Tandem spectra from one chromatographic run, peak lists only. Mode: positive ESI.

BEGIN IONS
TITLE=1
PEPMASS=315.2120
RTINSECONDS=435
105.071 3
130.998 2
136.932 23
147.082 4
187.113 100
188.117 14
199.113 8
199.144 3
213.127 5
216.892 4
223.069 3
227.144 8
227.172 2
234.908 29
255.211 10
269.189 20
270.195 5
273.146 4
273.215 4
273.228 3
276.158 3
301.216 7
END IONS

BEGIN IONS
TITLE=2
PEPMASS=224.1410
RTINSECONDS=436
58.064 5
60.081 3
77.041 2
79.055 7
91.056 3
93.070 38
94.077 4
99.970 3
100.115 5
101.951 14
119.050 4
121.065 29
122.070 4
142.978 2
165.055 100
166.057 11
183.965 2
END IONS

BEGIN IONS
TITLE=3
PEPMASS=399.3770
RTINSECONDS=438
283.264 10
296.296 100
297.299 23
298.301 2
END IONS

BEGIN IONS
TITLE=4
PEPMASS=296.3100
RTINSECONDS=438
57.067 19
67.055 28
69.072 18
83.084 15
85.104 16
95.087 47
97.102 32
123.114 22
135.129 21
147.120 18
155.140 21
159.125 16
182.157 17
214.177 22
217.028 15
221.185 18
253.194 59
256.264 82
267.220 15
278.222 33
279.231 100
280.232 35
END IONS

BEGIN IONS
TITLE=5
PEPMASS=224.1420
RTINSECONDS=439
58.067 3
79.053 5
93.071 33
94.076 2
99.968 5
101.950 16
102.923 3
119.051 3
121.065 28
137.966 3
138.978 2
165.055 100
166.058 8
182.963 3
END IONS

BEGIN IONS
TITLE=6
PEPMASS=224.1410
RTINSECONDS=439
58.065 5
60.080 4
69.071 2
79.054 12
91.053 4
93.070 35
99.971 3
100.110 5
101.950 15
119.049 2
121.066 26
122.070 3
137.967 3
138.974 2
141.938 3
165.055 100
166.057 9
167.062 2
END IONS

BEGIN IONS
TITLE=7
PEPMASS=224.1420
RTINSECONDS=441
58.063 3
60.081 3
79.054 4
93.071 33
100.113 5
101.952 8
119.049 5
121.067 20
122.068 3
165.055 100
166.059 10
167.054 2
END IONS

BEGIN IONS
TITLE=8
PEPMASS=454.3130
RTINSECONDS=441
83.085 5
155.011 4
203.178 5
216.064 7
282.279 5
301.143 4
303.047 6
313.272 100
314.280 22
315.280 3
393.241 11
413.270 21
413.306 7
414.268 6
421.345 4
436.279 6
436.297 6
437.203 6
438.311 4
439.313 5
439.350 4
439.371 6
END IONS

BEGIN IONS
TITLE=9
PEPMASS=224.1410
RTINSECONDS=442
60.082 4
79.056 9
91.050 3
93.070 30
94.073 3
98.961 2
99.969 4
100.112 5
101.949 11
119.048 4
121.066 29
122.072 4
137.963 2
141.937 3
165.055 100
166.059 10
167.058 2
182.962 2
END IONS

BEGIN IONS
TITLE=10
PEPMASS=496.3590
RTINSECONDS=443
86.098 2
104.108 57
105.111 2
184.074 100
185.078 6
313.271 2
478.330 26
479.332 8
END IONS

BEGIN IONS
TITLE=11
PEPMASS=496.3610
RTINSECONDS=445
86.097 2
104.107 66
105.111 4
184.074 100
185.077 6
258.110 5
313.272 3
478.330 27
479.331 7
END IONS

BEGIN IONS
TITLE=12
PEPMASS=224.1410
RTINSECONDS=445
60.081 5
79.056 11
93.070 34
95.088 3
99.968 2
100.113 4
101.952 7
119.051 4
121.066 38
137.963 3
142.977 2
165.055 100
166.058 15
182.963 2
END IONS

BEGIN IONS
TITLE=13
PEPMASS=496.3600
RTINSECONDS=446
104.107 58
105.109 4
184.074 100
185.075 3
236.147 5
258.109 5
313.262 3
478.330 20
479.334 9
480.376 4
END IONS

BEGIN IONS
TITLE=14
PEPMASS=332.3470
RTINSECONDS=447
91.055 50
234.864 7
240.269 100
241.274 25
252.878 19
END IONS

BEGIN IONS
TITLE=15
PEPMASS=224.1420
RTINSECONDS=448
60.079 2
79.051 3
79.058 3
93.071 33
100.112 6
101.951 9
119.051 5
121.066 31
122.068 4
137.966 4
138.974 3
142.977 3
165.055 100
166.059 13
END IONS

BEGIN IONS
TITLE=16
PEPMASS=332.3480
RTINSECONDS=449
91.054 54
240.268 100
241.274 27
252.880 21
END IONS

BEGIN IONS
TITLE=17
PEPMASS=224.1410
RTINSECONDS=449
60.081 3
79.054 5
81.072 2
91.057 4
93.071 28
94.072 4
97.942 3
99.971 2
100.115 2
101.952 8
119.049 2
121.065 30
122.069 3
137.964 4
165.056 100
166.058 12
182.964 3
END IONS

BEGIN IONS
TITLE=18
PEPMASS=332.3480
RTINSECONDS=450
91.054 52
240.268 100
241.273 21
252.882 20
291.133 8
END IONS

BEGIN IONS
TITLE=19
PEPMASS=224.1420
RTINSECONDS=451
60.080 2
77.039 4
79.054 12
83.085 3
91.053 5
93.071 28
94.074 3
99.968 2
100.113 6
100.971 3
101.951 9
102.927 2
103.047 3
109.098 2
119.049 2
121.065 25
138.971 2
141.934 2
165.055 100
166.058 11
183.963 3
END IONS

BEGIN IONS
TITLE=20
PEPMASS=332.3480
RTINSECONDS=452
91.056 45
122.096 5
240.268 100
241.269 16
252.879 15
291.144 6
293.208 5
END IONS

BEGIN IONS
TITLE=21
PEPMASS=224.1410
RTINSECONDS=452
58.064 3
60.082 3
79.054 6
93.071 31
94.073 4
99.968 4
100.112 5
101.951 13
119.050 7
121.066 31
137.961 2
138.975 2
141.941 2
165.055 100
166.050 5
166.060 7
182.966 4
183.082 2
183.120 2
208.027 2
END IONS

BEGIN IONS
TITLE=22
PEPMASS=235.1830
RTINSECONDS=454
57.070 7
154.906 5
179.108 100
180.111 15
195.091 4
195.931 23
197.926 6
END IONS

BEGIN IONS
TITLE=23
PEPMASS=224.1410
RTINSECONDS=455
58.065 4
79.054 8
83.088 3
93.071 35
94.074 3
95.084 3
100.114 6
101.949 16
119.050 5
121.066 31
122.068 3
138.971 2
141.937 2
143.117 3
165.024 2
165.056 100
166.058 20
END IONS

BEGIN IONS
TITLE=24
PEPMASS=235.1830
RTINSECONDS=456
57.069 7
83.086 3
93.068 5
119.048 8
136.931 8
138.069 6
154.902 12
156.896 3
172.913 6
177.922 14
179.107 100
180.104 4
189.157 5
193.930 6
195.089 31
195.932 57
196.929 3
197.111 4
197.916 5
197.927 14
218.150 3
219.211 3
END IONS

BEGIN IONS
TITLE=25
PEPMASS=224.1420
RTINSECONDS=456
58.064 3
60.081 4
77.038 4
79.055 10
91.056 4
93.071 33
100.115 4
101.951 10
121.065 33
122.069 4
137.963 3
141.936 2
165.055 100
166.061 13
END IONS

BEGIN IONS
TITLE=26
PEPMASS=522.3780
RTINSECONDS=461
86.097 3
104.108 64
105.108 4
184.074 100
185.077 3
339.292 3
504.347 26
505.352 6
END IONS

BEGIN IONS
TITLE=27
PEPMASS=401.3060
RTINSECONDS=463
71.086 13
83.086 13
95.084 21
97.027 12
97.038 15
97.102 22
105.034 12
123.114 25
127.039 13
135.114 17
221.227 14
239.236 100
240.253 11
283.263 62
283.291 13
284.262 28
311.314 11
314.187 14
343.222 11
359.143 13
365.187 12
383.249 21
END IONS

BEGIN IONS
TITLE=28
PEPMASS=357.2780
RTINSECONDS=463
83.087 5
84.092 3
99.043 5
104.105 5
109.096 5
120.064 8
136.934 4
149.095 9
149.130 3
152.990 3
177.155 4
191.143 4
194.164 5
213.181 4
236.857 3
241.196 4
297.241 4
317.207 100
318.216 15
319.232 6
320.241 3
335.746 3
END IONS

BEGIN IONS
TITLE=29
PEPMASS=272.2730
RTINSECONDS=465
62.060 81
63.064 4
69.072 5
71.087 7
81.072 7
85.101 14
95.087 12
96.036 7
97.101 8
99.081 5
109.103 14
121.100 3
123.118 5
151.910 3
193.136 14
211.209 12
230.147 4
254.248 32
255.205 4
255.232 100
256.235 19
257.244 6
END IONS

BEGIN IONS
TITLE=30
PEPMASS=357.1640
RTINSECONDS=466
106.052 45
119.093 41
141.088 21
163.066 20
193.158 26
197.077 25
212.149 23
235.096 27
238.151 37
263.122 45
296.132 22
297.242 100
299.139 22
315.296 29
317.208 90
317.230 27
319.224 44
320.228 21
329.080 43
337.278 26
339.270 26
343.734 22
END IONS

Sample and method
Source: Camellia sinensis
Material: green tea
Data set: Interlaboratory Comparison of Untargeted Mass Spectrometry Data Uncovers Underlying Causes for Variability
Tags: natural products, green tea, comparison
Accession: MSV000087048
